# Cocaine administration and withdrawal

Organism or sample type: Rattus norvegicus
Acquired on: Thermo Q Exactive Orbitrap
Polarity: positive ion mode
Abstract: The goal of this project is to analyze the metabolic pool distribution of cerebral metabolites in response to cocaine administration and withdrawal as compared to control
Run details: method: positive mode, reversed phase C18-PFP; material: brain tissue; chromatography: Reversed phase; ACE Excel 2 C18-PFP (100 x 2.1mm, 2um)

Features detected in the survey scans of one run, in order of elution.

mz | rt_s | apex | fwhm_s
524.8 | 237 | 6.6e4 | 2
203.1 | 237 | 6.0e4 | 3
836.4 | 237 | 5.4e4 | 4
305.1 | 237 | 4.8e4 | 2
535.8 | 237 | 3.5e4 | 3
885.6 | 237 | 3.3e4 | 3
333.4 | 237 | 3.1e4 | 2
86.6 | 237 | 2.9e4 | 3
912.5 | 237 | 2.9e4 | 5
536.6 | 237 | 2.8e4 | 3
841.6 | 237 | 6.0e4 | 2
170.2 | 237 | 3.8e4 | 47
225.1 | 237 | 3.7e4 | 4
817.5 | 237 | 3.4e4 | 3
771.5 | 237 | 3.3e4 | 4
843.6 | 237 | 2.9e4 | 2
770.7 | 237 | 3.6e4 | 3
792.1 | 237 | 3.1e4 | 2
329.6 | 237 | 2.7e4 | 3
242.1 | 238 | 4.2e4 | 3
868.5 | 238 | 2.6e4 | 2
875.6 | 238 | 3.2e4 | 3
483.6 | 238 | 3.1e4 | 4
879.1 | 238 | 2.8e4 | 2
538.4 | 239 | 5.0e4 | 2
298.2 | 239 | 4.6e4 | 3
428.3 | 239 | 4.0e4 | 3
299.2 | 239 | 3.7e4 | 3
101.2 | 239 | 3.6e4 | 56
95.2 | 240 | 6.7e4 | 11
788.1 | 240 | 4.0e4 | 3
314.2 | 240 | 3.1e4 | 10
775.7 | 240 | 1.0e5 | 2
786.0 | 240 | 7.6e4 | 2
774.5 | 240 | 7.4e4 | 2
789.1 | 240 | 6.0e4 | 2
781.2 | 240 | 3.8e4 | 3
782.9 | 240 | 3.7e4 | 2
905.5 | 240 | 3.3e4 | 3
786.7 | 240 | 3.1e4 | 3
936.7 | 240 | 5.9e4 | 3
790.0 | 240 | 5.2e4 | 2
981.2 | 240 | 3.6e4 | 3
794.5 | 240 | 2.7e4 | 2
568.8 | 241 | 6.3e4 | 2
957.9 | 241 | 5.8e4 | 3
560.4 | 241 | 4.5e4 | 2
802.9 | 241 | 3.7e4 | 2
334.2 | 241 | 3.1e4 | 3
570.4 | 241 | 3.0e4 | 2
875.3 | 241 | 2.8e4 | 5
994.0 | 241 | 5.2e4 | 3
951.6 | 241 | 5.0e4 | 3
391.0 | 241 | 4.2e4 | 3
579.8 | 241 | 3.7e4 | 2
94.6 | 241 | 3.5e4 | 5
972.3 | 241 | 3.4e4 | 2
970.3 | 241 | 3.2e4 | 2
764.4 | 241 | 3.1e4 | 3
952.1 | 242 | 7.3e4 | 3
874.8 | 242 | 2.8e4 | 4
119.1 | 242 | 6.5e4 | 71
990.8 | 242 | 2.7e4 | 5
992.2 | 242 | 2.6e4 | 3
934.2 | 242 | 2.7e4 | 3
601.7 | 243 | 3.6e4 | 3
363.1 | 243 | 2.6e4 | 3
405.7 | 243 | 6.9e4 | 3
995.8 | 243 | 4.4e4 | 2
591.3 | 243 | 3.9e4 | 2
129.2 | 244 | 6.9e4 | 3
907.5 | 244 | 6.1e4 | 3
300.2 | 244 | 4.6e4 | 3
849.2 | 244 | 2.8e4 | 4
301.3 | 244 | 3.2e4 | 3
302.1 | 244 | 2.8e4 | 5
420.4 | 245 | 9.3e4 | 2
848.7 | 245 | 7.2e4 | 2
194.2 | 245 | 5.4e4 | 4
926.1 | 245 | 4.1e4 | 3
422.2 | 245 | 3.5e4 | 2
612.8 | 245 | 3.2e4 | 2
614.5 | 245 | 2.9e4 | 3
862.0 | 245 | 2.7e4 | 3
929.1 | 245 | 4.2e4 | 4
360.4 | 245 | 3.9e4 | 3
832.8 | 245 | 2.8e4 | 2
858.7 | 246 | 5.1e4 | 3
915.8 | 246 | 4.0e4 | 3
825.5 | 246 | 3.5e4 | 3
751.1 | 246 | 3.3e4 | 2
842.5 | 246 | 3.1e4 | 8
870.3 | 246 | 2.9e4 | 3
913.0 | 246 | 2.9e4 | 3
745.1 | 246 | 2.7e4 | 2
923.3 | 246 | 2.6e4 | 6
846.2 | 246 | 1.2e5 | 4
955.7 | 246 | 6.9e4 | 4
812.9 | 246 | 5.8e4 | 3
913.6 | 246 | 5.7e4 | 3
916.4 | 246 | 5.5e4 | 4
745.5 | 246 | 5.3e4 | 3
946.5 | 246 | 5.0e4 | 1
926.9 | 246 | 4.9e4 | 2
845.5 | 246 | 4.2e4 | 3
993.0 | 246 | 3.7e4 | 3
326.1 | 246 | 3.7e4 | 4
862.5 | 246 | 3.6e4 | 3
854.3 | 246 | 3.3e4 | 4
861.2 | 246 | 3.2e4 | 3
818.2 | 246 | 3.0e4 | 3
278.1 | 246 | 2.9e4 | 3
930.4 | 246 | 2.9e4 | 3
998.6 | 246 | 2.9e4 | 3
936.3 | 246 | 2.6e4 | 4
989.5 | 246 | 2.6e4 | 3
435.1 | 247 | 9.4e4 | 3
914.2 | 247 | 6.7e4 | 4
879.1 | 247 | 6.5e4 | 3
981.2 | 247 | 5.6e4 | 2
830.6 | 247 | 4.2e4 | 3
894.7 | 247 | 4.1e4 | 3
888.4 | 247 | 4.1e4 | 4
859.3 | 247 | 4.0e4 | 3
437.1 | 247 | 3.9e4 | 3
910.6 | 247 | 3.8e4 | 3
911.5 | 247 | 3.6e4 | 5
989.0 | 247 | 3.3e4 | 4
429.4 | 247 | 3.2e4 | 3
331.2 | 247 | 3.2e4 | 8
635.5 | 247 | 3.1e4 | 2
750.4 | 247 | 3.1e4 | 3
994.7 | 247 | 2.9e4 | 3
831.9 | 247 | 2.8e4 | 3
747.6 | 247 | 2.7e4 | 6
430.2 | 247 | 2.6e4 | 2
646.0 | 247 | 2.6e4 | 3
867.9 | 247 | 2.6e4 | 4
643.5 | 247 | 1.2e5 | 2
873.6 | 247 | 8.8e4 | 3
975.6 | 247 | 7.2e4 | 3
927.5 | 247 | 5.5e4 | 3
902.5 | 247 | 4.1e4 | 3
899.6 | 247 | 3.9e4 | 2
894.1 | 247 | 3.6e4 | 4
921.0 | 247 | 3.5e4 | 2
818.7 | 247 | 3.4e4 | 9
988.0 | 247 | 2.7e4 | 6
879.4 | 248 | 8.9e4 | 4
426.3 | 248 | 6.7e4 | 3
963.7 | 248 | 2.9e4 | 4
735.4 | 248 | 5.9e4 | 3
873.9 | 248 | 4.8e4 | 2
729.9 | 248 | 4.1e4 | 3
730.3 | 248 | 8.0e4 | 3
666.1 | 248 | 6.9e4 | 3
443.9 | 248 | 4.5e4 | 3
346.3 | 248 | 4.5e4 | 3
445.1 | 248 | 3.9e4 | 2
839.2 | 248 | 3.4e4 | 3
656.8 | 248 | 2.9e4 | 2
964.1 | 248 | 2.8e4 | 7
299.2 | 248 | 2.7e4 | 4
665.5 | 249 | 9.0e4 | 2
298.2 | 249 | 5.0e4 | 3
451.3 | 249 | 4.4e4 | 3
315.1 | 249 | 3.8e4 | 3
438.3 | 249 | 3.3e4 | 3
810.6 | 249 | 9.0e4 | 3
849.7 | 249 | 4.1e4 | 2
316.1 | 249 | 4.0e4 | 3
450.3 | 249 | 3.0e4 | 3
995.6 | 250 | 6.4e4 | 3
813.7 | 250 | 1.0e5 | 3
812.3 | 250 | 7.9e4 | 3
453.2 | 250 | 5.8e4 | 2
941.1 | 250 | 5.3e4 | 2
466.2 | 250 | 4.5e4 | 2
447.3 | 250 | 4.3e4 | 3
679.1 | 250 | 4.2e4 | 2
884.9 | 250 | 3.7e4 | 2
459.7 | 250 | 3.7e4 | 2
819.1 | 250 | 3.6e4 | 4
458.8 | 250 | 3.3e4 | 2
807.5 | 250 | 2.8e4 | 2
694.4 | 250 | 2.8e4 | 3
835.7 | 250 | 2.8e4 | 2
824.8 | 251 | 6.6e4 | 3
687.4 | 251 | 6.3e4 | 2
827.3 | 251 | 5.5e4 | 3
224.2 | 251 | 5.4e4 | 3
465.0 | 251 | 5.4e4 | 3
878.8 | 251 | 2.9e4 | 4
789.8 | 251 | 2.8e4 | 5
963.0 | 251 | 2.7e4 | 6
877.8 | 251 | 2.6e4 | 4
855.1 | 251 | 2.6e4 | 5
928.2 | 251 | 9.7e4 | 3
824.1 | 251 | 5.3e4 | 6
886.2 | 251 | 4.8e4 | 4
883.2 | 251 | 4.7e4 | 4
952.4 | 251 | 3.9e4 | 5
971.3 | 251 | 3.6e4 | 3
948.0 | 251 | 3.4e4 | 4
954.8 | 251 | 3.1e4 | 4
840.9 | 251 | 2.6e4 | 3
872.8 | 251 | 7.2e4 | 2
939.0 | 251 | 6.7e4 | 6
885.6 | 251 | 6.2e4 | 3
294.3 | 251 | 4.7e4 | 3
790.1 | 251 | 4.3e4 | 4
847.3 | 251 | 4.1e4 | 3
330.1 | 251 | 3.7e4 | 8
474.3 | 251 | 3.6e4 | 3
725.0 | 251 | 3.3e4 | 6
958.2 | 251 | 3.2e4 | 3
285.3 | 251 | 3.0e4 | 4
863.2 | 251 | 2.8e4 | 9
784.3 | 251 | 2.7e4 | 4
938.3 | 252 | 1.1e5 | 3
709.5 | 252 | 9.3e4 | 2
937.4 | 252 | 9.3e4 | 5
286.3 | 252 | 8.6e4 | 3
940.0 | 252 | 8.5e4 | 4
951.0 | 252 | 7.9e4 | 3
949.9 | 252 | 6.3e4 | 4
954.1 | 252 | 5.7e4 | 3
953.1 | 252 | 5.7e4 | 3
467.8 | 252 | 5.4e4 | 3
945.2 | 252 | 4.4e4 | 3
461.7 | 252 | 4.3e4 | 4
927.3 | 252 | 3.8e4 | 5
287.2 | 252 | 3.7e4 | 4
947.6 | 252 | 3.5e4 | 5
944.2 | 252 | 3.4e4 | 3
897.6 | 252 | 3.2e4 | 4
893.8 | 252 | 3.0e4 | 3
845.3 | 252 | 2.7e4 | 5
858.5 | 252 | 2.7e4 | 3
931.8 | 252 | 6.5e4 | 4
882.4 | 252 | 6.3e4 | 4
480.9 | 252 | 4.4e4 | 2
947.0 | 252 | 4.0e4 | 5
936.9 | 252 | 3.8e4 | 3
862.1 | 252 | 3.0e4 | 5
861.0 | 252 | 2.9e4 | 4
970.6 | 252 | 2.8e4 | 2
962.2 | 252 | 2.7e4 | 8
999.0 | 253 | 1.2e5 | 3
845.8 | 253 | 3.5e4 | 3
926.8 | 253 | 3.2e4 | 3
731.6 | 253 | 8.4e4 | 2
495.5 | 253 | 5.8e4 | 3
476.7 | 253 | 5.6e4 | 2
488.8 | 253 | 3.8e4 | 3
391.1 | 253 | 3.5e4 | 3
488.0 | 254 | 7.0e4 | 3
482.3 | 254 | 6.1e4 | 2
510.2 | 254 | 6.7e4 | 2
917.1 | 254 | 5.5e4 | 4
924.9 | 254 | 2.7e4 | 4
496.9 | 255 | 6.4e4 | 2
753.6 | 255 | 6.3e4 | 2
491.3 | 255 | 4.1e4 | 2
503.7 | 255 | 3.5e4 | 3
891.2 | 255 | 2.7e4 | 3
916.6 | 255 | 3.5e4 | 4
968.6 | 255 | 2.9e4 | 2
524.9 | 256 | 7.5e4 | 3
974.8 | 256 | 4.9e4 | 3
983.8 | 256 | 4.8e4 | 5
982.7 | 256 | 4.3e4 | 5
917.7 | 256 | 3.4e4 | 7
888.4 | 256 | 3.0e4 | 4
987.4 | 256 | 9.0e4 | 4
976.7 | 256 | 8.9e4 | 4
992.3 | 256 | 7.8e4 | 3
775.6 | 256 | 7.5e4 | 2
517.5 | 256 | 5.9e4 | 2
512.1 | 256 | 5.3e4 | 3
997.0 | 256 | 4.6e4 | 3
990.9 | 256 | 3.2e4 | 5
984.1 | 257 | 9.2e4 | 3
307.2 | 257 | 7.8e4 | 2
324.0 | 257 | 5.6e4 | 3
989.4 | 257 | 5.0e4 | 3
505.9 | 257 | 4.5e4 | 3
511.3 | 257 | 4.5e4 | 3
89.3 | 257 | 2.6e4 | 6
526.6 | 257 | 5.6e4 | 2
975.9 | 257 | 3.0e4 | 3
532.2 | 258 | 8.2e4 | 2
539.4 | 258 | 7.4e4 | 2
797.6 | 258 | 4.1e4 | 3
934.9 | 258 | 3.7e4 | 3
934.0 | 258 | 3.8e4 | 2
811.6 | 258 | 3.7e4 | 3
268.6 | 258 | 3.3e4 | 4
851.2 | 258 | 2.8e4 | 2
554.2 | 258 | 8.7e4 | 2
204.2 | 258 | 7.6e4 | 8
546.9 | 258 | 6.7e4 | 3
535.3 | 258 | 4.7e4 | 3
380.4 | 258 | 2.9e4 | 2
541.1 | 259 | 8.5e4 | 2
535.5 | 259 | 6.7e4 | 2
546.6 | 259 | 6.0e4 | 2
957.5 | 259 | 4.2e4 | 6
968.8 | 259 | 3.7e4 | 3
963.4 | 259 | 3.6e4 | 4
962.3 | 259 | 3.6e4 | 4
819.6 | 259 | 3.3e4 | 2
953.9 | 259 | 5.7e4 | 2
959.7 | 259 | 5.6e4 | 3
567.9 | 259 | 5.5e4 | 1
329.4 | 259 | 2.9e4 | 8
562.1 | 260 | 5.2e4 | 3
981.6 | 260 | 4.9e4 | 5
841.5 | 260 | 3.1e4 | 3
938.2 | 260 | 2.8e4 | 4
969.8 | 260 | 6.3e4 | 2
561.3 | 260 | 6.3e4 | 2
555.7 | 260 | 5.8e4 | 3
550.0 | 260 | 5.7e4 | 3
826.9 | 260 | 5.4e4 | 3
568.9 | 260 | 5.3e4 | 2
885.8 | 260 | 5.0e4 | 4
957.9 | 260 | 3.6e4 | 3
232.0 | 260 | 3.5e4 | 10
859.1 | 260 | 2.6e4 | 2
770.9 | 261 | 5.2e4 | 4
576.0 | 261 | 6.2e4 | 2
231.1 | 261 | 4.9e4 | 4
577.2 | 261 | 4.3e4 | 1
863.6 | 261 | 3.2e4 | 4
988.0 | 261 | 8.6e4 | 2
242.0 | 261 | 7.5e4 | 2
927.3 | 261 | 7.1e4 | 4
995.4 | 261 | 5.5e4 | 3
590.8 | 261 | 4.1e4 | 3
908.6 | 262 | 8.1e4 | 3
927.6 | 262 | 8.0e4 | 4
916.5 | 262 | 6.5e4 | 2
898.6 | 262 | 4.8e4 | 3
998.0 | 262 | 4.5e4 | 3
914.3 | 262 | 1.1e5 | 4
921.6 | 262 | 1.1e5 | 3
929.4 | 262 | 8.5e4 | 3
988.5 | 262 | 7.9e4 | 2
938.8 | 262 | 7.9e4 | 3
931.9 | 262 | 7.8e4 | 2
585.2 | 262 | 6.9e4 | 1
919.3 | 262 | 6.8e4 | 4
591.9 | 262 | 6.0e4 | 2
997.6 | 262 | 5.7e4 | 7
579.3 | 262 | 5.5e4 | 3
924.2 | 262 | 5.2e4 | 3
970.3 | 262 | 4.8e4 | 2
994.5 | 262 | 4.7e4 | 4
910.6 | 262 | 3.9e4 | 1
986.7 | 262 | 3.7e4 | 3
946.7 | 262 | 3.4e4 | 4
935.9 | 262 | 3.1e4 | 3
999.6 | 262 | 3.0e4 | 8
300.5 | 262 | 2.7e4 | 4
920.7 | 263 | 1.1e5 | 3
928.3 | 263 | 7.6e4 | 3
926.8 | 263 | 5.5e4 | 3
599.9 | 263 | 4.9e4 | 2
937.9 | 263 | 4.3e4 | 3
594.4 | 263 | 3.5e4 | 3
948.3 | 263 | 3.3e4 | 3
450.2 | 263 | 3.0e4 | 4
464.0 | 263 | 2.8e4 | 2
611.3 | 263 | 1.0e5 | 3
462.9 | 263 | 5.5e4 | 2
613.0 | 263 | 4.5e4 | 2
445.6 | 263 | 3.1e4 | 5
330.0 | 263 | 3.1e4 | 15
606.6 | 263 | 2.7e4 | 3
848.4 | 264 | 7.5e4 | 2
605.6 | 264 | 4.2e4 | 2
454.4 | 264 | 4.0e4 | 7
474.0 | 264 | 5.6e4 | 2
614.5 | 264 | 4.5e4 | 3
461.2 | 264 | 3.0e4 | 3
627.5 | 265 | 5.0e4 | 2
475.2 | 265 | 4.0e4 | 3
837.3 | 265 | 3.7e4 | 6
980.5 | 265 | 2.7e4 | 8
608.5 | 265 | 2.6e4 | 2
981.9 | 265 | 1.1e5 | 3
977.0 | 265 | 9.4e4 | 3
976.3 | 265 | 7.3e4 | 3
629.1 | 265 | 3.7e4 | 2
476.5 | 265 | 2.6e4 | 4
991.9 | 265 | 5.8e4 | 3
486.3 | 265 | 5.3e4 | 3
485.0 | 265 | 5.0e4 | 3
978.7 | 265 | 4.3e4 | 5
